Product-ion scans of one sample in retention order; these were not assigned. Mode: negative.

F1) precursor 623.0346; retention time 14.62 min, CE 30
418.9976 74
438.9985 95
443.0040 58
456.9908 60
459.0082 94
478.9725 100
483.0048 47
498.9870 78
522.9829 51
542.9948 69
544.4860 56
562.9971 74
578.8984 48
583.0024 74
602.9963 48

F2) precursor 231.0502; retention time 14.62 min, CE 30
70.0660 1
85.0125 1
86.0083 6
87.0052 4
99.9243 4
100.0249 3
101.0210 3
101.9685 1
115.9194 3
116.9274 1
130.0167 1
143.9511 2
144.9225 1
175.9410 1
182.9856 2
186.9316 1
187.9417 2
190.9916 2
210.9993 4
214.0347 2
231.0516 100

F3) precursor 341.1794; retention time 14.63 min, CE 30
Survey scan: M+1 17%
93.9651 1
154.9916 1
157.9393 1
204.9882 1
216.9880 5
236.9974 8
254.9865 7
257.0028 2
280.9839 2
300.9928 4
320.9804 5
341.1787 100

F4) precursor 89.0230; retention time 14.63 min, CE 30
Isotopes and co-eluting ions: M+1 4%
57.4544 6
60.3412 6
60.9320 6
63.5141 6
72.9485 6
89.0233 100

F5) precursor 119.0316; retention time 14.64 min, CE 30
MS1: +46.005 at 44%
59.8903 90
75.2991 97
101.9490 100

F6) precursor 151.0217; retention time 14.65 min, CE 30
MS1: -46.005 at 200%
70.9465 4
104.0195 13
105.0159 100
130.0153 7
131.0125 30

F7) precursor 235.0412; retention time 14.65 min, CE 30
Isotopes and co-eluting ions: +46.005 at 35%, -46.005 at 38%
58.9931 5
87.0052 6
87.9238 6
89.0034 12
102.0037 18
103.0007 100
103.9191 9
104.0196 12
105.0159 13
131.0123 9
145.0285 6
149.0220 4
158.0109 5
159.0080 31
173.0270 10
174.0244 23
175.0194 11
188.0396 34
189.0360 64
191.0141 5
194.9863 11
214.9939 30
216.0387 7
217.0328 47
218.0306 73
235.0435 17

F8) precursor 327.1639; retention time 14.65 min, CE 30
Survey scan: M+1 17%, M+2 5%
105.9458 1
242.9873 4
266.9881 2
306.9848 2
327.1666 100

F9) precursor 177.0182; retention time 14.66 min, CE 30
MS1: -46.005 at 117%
55.0446 8
66.0537 7
92.9946 83
113.0008 100
114.9828 9
131.0143 33
132.0120 64
146.9593 8
177.0173 27

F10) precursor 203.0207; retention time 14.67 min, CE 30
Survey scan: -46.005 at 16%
129.0198 7
130.0153 18
157.0152 34
158.0109 100

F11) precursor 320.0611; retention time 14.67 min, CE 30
130.0167 27
131.0123 32
144.0314 16
173.0270 15
174.0221 89
175.0195 100
187.0432 14
188.0400 52
189.0366 46
204.9882 11
214.9943 18
216.9875 12
234.9990 12
254.9866 16
258.0416 15
260.9998 14
275.0574 12
276.0551 29
278.9887 23
287.0397 19
288.0341 38
289.0334 15
290.9821 13
293.1743 13
298.9919 20
301.0524 38
302.0512 72
303.0489 23

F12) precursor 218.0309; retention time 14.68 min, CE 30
86.0084 3
87.0051 7
131.0123 1
144.0314 2
145.0287 2
171.0303 1
172.0274 6
173.0247 8
200.0184 2
201.0160 1
218.0311 100

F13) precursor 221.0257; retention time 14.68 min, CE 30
89.0037 9
103.9191 4
130.0153 3
131.0122 11
144.0314 3
145.0287 8
154.9916 6
174.0242 35
175.0193 100
176.0185 7
191.0141 3
203.0149 4

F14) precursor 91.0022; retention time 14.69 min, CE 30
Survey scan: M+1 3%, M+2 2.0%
50.3095 32
68.5313 28
70.7074 32
71.1334 100
84.2695 40

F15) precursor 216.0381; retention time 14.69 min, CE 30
59.0125 1
85.0125 2
86.0085 11
87.0051 5
95.0597 1
133.0091 1
143.0349 3
152.9960 2
170.0354 1
171.0306 12
197.0033 1
198.0275 1
199.0245 6
216.0386 100

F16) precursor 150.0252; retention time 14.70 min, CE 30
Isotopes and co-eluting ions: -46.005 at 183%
71.8830 3
104.0195 69
105.0158 100
130.0165 29
131.0118 35

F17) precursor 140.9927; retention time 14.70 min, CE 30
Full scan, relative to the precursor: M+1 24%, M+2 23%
52.0761 91
58.0916 100
78.3014 95
90.8359 88
97.3062 85

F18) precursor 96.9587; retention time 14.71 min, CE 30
78.9575 97
79.9557 4
96.9584 100

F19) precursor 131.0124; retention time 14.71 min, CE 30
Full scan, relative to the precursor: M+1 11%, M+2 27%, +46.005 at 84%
72.9449 83
87.0437 100
115.9194 93

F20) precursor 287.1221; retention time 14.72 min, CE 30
59.0126 6
115.9561 1
116.9946 1
129.0199 1
143.0349 2
144.0314 2
163.0176 1
166.1943 1
170.9858 1
182.9856 3
198.9984 1
202.9930 1
206.9875 2
216.9875 1
226.9919 3
246.9995 2
266.9872 8
269.2115 2
287.1227 100

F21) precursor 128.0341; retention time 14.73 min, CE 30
53.0817 23
81.0567 22
92.0518 22
128.0345 100

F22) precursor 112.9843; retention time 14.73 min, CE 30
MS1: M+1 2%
68.9943 100
112.9837 5

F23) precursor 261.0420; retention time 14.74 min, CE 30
129.0198 26
130.0166 100
131.0123 57
217.0329 17
218.0309 27
219.0271 3
243.0305 10
244.0291 9
261.0435 11

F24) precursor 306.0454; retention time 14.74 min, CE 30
130.0165 12
131.0121 19
173.0268 13
174.0242 81
175.0192 100
218.0311 4
219.0269 3
244.0253 13
245.0231 4
261.0398 5
262.0384 19
263.0351 9
264.9883 4
266.9871 10
287.0392 25
288.0337 64
289.0324 22

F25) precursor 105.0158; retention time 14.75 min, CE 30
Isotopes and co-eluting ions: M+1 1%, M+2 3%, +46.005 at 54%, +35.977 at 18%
64.3814 86
72.1031 100
73.0692 73
90.3110 85

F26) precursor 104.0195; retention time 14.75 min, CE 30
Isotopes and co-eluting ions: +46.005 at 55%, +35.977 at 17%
60.1594 23
70.4436 100
72.2678 21
86.8323 23
89.6255 24

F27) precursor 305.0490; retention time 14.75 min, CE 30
129.0199 4
130.0154 15
131.0124 12
145.0285 4
154.9916 4
173.0270 36
174.0223 100
175.0194 46
181.0062 3
201.0133 4
216.9905 4
218.0311 4
220.9831 4
243.0314 7
244.0261 9
244.9831 6
261.0437 11
262.0376 11
263.0353 3
264.9924 7
284.9980 4
286.0416 11
287.0395 48
288.0341 39

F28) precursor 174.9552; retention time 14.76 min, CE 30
118.9648 7
146.9609 100
154.9916 5
160.9755 9
174.9557 12

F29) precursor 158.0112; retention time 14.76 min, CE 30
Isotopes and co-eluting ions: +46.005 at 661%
92.9947 5
97.0644 4
102.9869 7
114.9875 9
129.0199 8
130.0154 100
131.0124 99
148.0280 4
158.0113 25

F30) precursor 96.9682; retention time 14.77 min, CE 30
78.9574 100

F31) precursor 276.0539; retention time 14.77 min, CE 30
129.0201 7
130.0167 74
131.0123 100
144.0314 34
145.0284 46
192.9902 5
231.0513 6
232.0473 27
233.0427 18
244.0295 5
258.0452 10
276.0548 10

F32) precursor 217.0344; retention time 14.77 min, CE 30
85.0125 1
86.0084 7
87.0050 6
130.0153 1
131.0123 1
143.0349 1
144.0315 3
171.0308 4
172.0274 11
197.0006 1
199.0230 3
200.0192 4
217.0330 100

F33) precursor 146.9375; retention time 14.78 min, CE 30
53.4901 49
56.4966 36
71.4353 100
79.2845 41
102.9473 56
111.5453 43
125.1132 40

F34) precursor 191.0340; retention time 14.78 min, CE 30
58.9932 11
87.9239 6
102.9473 100
103.9191 6
105.0157 3
111.0072 4
130.0164 5
146.9373 33
170.9856 3

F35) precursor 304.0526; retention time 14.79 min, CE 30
129.0199 5
130.0167 15
131.0123 12
144.0314 8
145.0285 10
154.9916 9
159.0446 7
172.0318 10
173.0270 99
174.0242 100
175.0194 15
198.0804 4
201.0133 5
216.9905 7
220.9831 10
242.0349 5
243.0309 12
244.0294 7
244.9831 9
258.0455 5
260.0465 10
261.0398 16
262.0387 7
264.9884 8
282.9825 7
285.0482 7
286.0412 55
287.0392 63

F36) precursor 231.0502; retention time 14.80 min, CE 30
62.0140 1
86.0083 6
87.0050 5
93.9297 1
99.9243 4
100.0249 3
101.0210 3
102.0037 1
115.9194 3
130.9924 1
143.9511 2
144.9225 2
170.9858 1
175.9410 1
182.9856 2
190.9916 3
199.0224 1
200.0195 2
210.9993 3
231.0516 100

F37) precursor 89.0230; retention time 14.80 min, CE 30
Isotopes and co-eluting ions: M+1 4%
71.6897 14
89.0232 100

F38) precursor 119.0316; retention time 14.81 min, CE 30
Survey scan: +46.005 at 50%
70.3668 100
85.4791 37
97.7227 45
105.1078 29
108.8442 36

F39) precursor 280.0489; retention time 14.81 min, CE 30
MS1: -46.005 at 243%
54.9483 8
130.0154 66
131.0126 91
133.0164 10
148.0262 49
149.0239 55
169.0492 10
189.0340 10
217.0330 25
218.0309 100
219.0263 56
221.0018 11
233.0432 22
233.1546 9
238.9924 11
240.9883 16
244.0294 9
258.9996 16
260.9758 13

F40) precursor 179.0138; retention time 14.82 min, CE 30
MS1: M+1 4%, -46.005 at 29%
92.9947 13
102.9998 10
132.0121 42
133.0075 100
134.9864 7
158.9856 8
179.0110 30

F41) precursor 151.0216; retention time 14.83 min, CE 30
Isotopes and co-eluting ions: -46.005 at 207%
70.9448 9
104.0193 15
105.0158 100
106.9888 3
130.0167 6
131.0122 28

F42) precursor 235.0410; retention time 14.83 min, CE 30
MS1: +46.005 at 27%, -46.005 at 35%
102.0037 17
102.9998 100
103.9191 9
104.0196 10
105.0159 7
131.0123 5
146.9373 4
151.0000 9
158.0109 7
159.0065 16
166.9918 5
171.0070 6
174.0222 15
175.0194 5
188.0397 31
189.0363 67
191.0141 7
194.9863 13
203.0149 5
214.9941 25
216.0387 7
217.0334 61
218.0314 80
235.0423 21

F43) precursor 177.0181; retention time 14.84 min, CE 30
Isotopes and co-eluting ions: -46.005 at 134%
92.9946 98
113.0007 100
115.0202 12
130.0167 12
131.0153 43
132.0119 57
145.0285 17
146.8985 9
156.9910 13
177.0173 32

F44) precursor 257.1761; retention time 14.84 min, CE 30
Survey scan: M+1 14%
170.9858 2
195.1749 24
213.1849 3
216.9899 8
236.9969 4
239.1643 66
240.1672 6
257.1749 100

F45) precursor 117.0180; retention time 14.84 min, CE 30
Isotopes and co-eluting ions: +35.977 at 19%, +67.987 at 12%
73.0277 100
73.3586 22
75.1253 23
99.9244 48

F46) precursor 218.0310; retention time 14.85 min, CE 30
86.0085 3
87.0051 6
144.0313 2
145.0286 2
171.0303 1
172.0274 8
173.0245 8
200.0195 2
201.0160 1
218.0311 100

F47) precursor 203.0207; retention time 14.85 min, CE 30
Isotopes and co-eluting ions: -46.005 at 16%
129.0199 7
130.0167 18
157.0152 33
158.0109 100

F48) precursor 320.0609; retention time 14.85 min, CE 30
130.0153 23
131.0123 27
145.0285 15
173.0270 18
174.0242 77
175.0194 100
187.0432 9
188.0394 59
189.0362 58
195.0250 9
214.9943 13
232.9825 8
236.9969 9
244.0294 9
245.0231 15
258.0416 11
259.0392 11
275.0574 11
276.0551 18
277.0497 9
278.9843 15
288.0354 36
289.0334 13
290.9868 8
298.9919 16
301.0529 33
302.0510 67
303.0439 25

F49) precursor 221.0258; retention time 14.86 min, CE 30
89.0045 8
92.9947 3
103.9191 3
113.0008 3
130.0167 5
131.0119 11
145.0282 11
154.9916 6
174.0239 34
175.0191 100
176.0177 7
191.0141 4
203.0149 4

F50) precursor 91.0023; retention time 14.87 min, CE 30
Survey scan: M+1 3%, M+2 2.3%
71.1334 100
75.4680 41

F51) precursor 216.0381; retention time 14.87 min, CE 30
59.0125 3
72.9444 1
85.0125 3
86.0085 10
87.0053 5
113.0031 2
130.0153 1
143.0349 2
149.0220 1
152.9960 2
166.9918 1
170.0354 1
171.0305 11
176.9949 2
187.0407 1
197.0033 2
198.0275 1
199.0220 7
216.0386 100

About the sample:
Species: Homo sapiens
Mass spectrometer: Agilent 6545 QTOF
Preparation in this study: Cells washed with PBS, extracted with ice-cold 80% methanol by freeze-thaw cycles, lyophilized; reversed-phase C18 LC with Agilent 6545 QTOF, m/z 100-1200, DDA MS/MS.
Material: breast cancer cells
Strain: MDA-MB-231
Genotype: control (empty vector)
Extract: 80% methanol
Run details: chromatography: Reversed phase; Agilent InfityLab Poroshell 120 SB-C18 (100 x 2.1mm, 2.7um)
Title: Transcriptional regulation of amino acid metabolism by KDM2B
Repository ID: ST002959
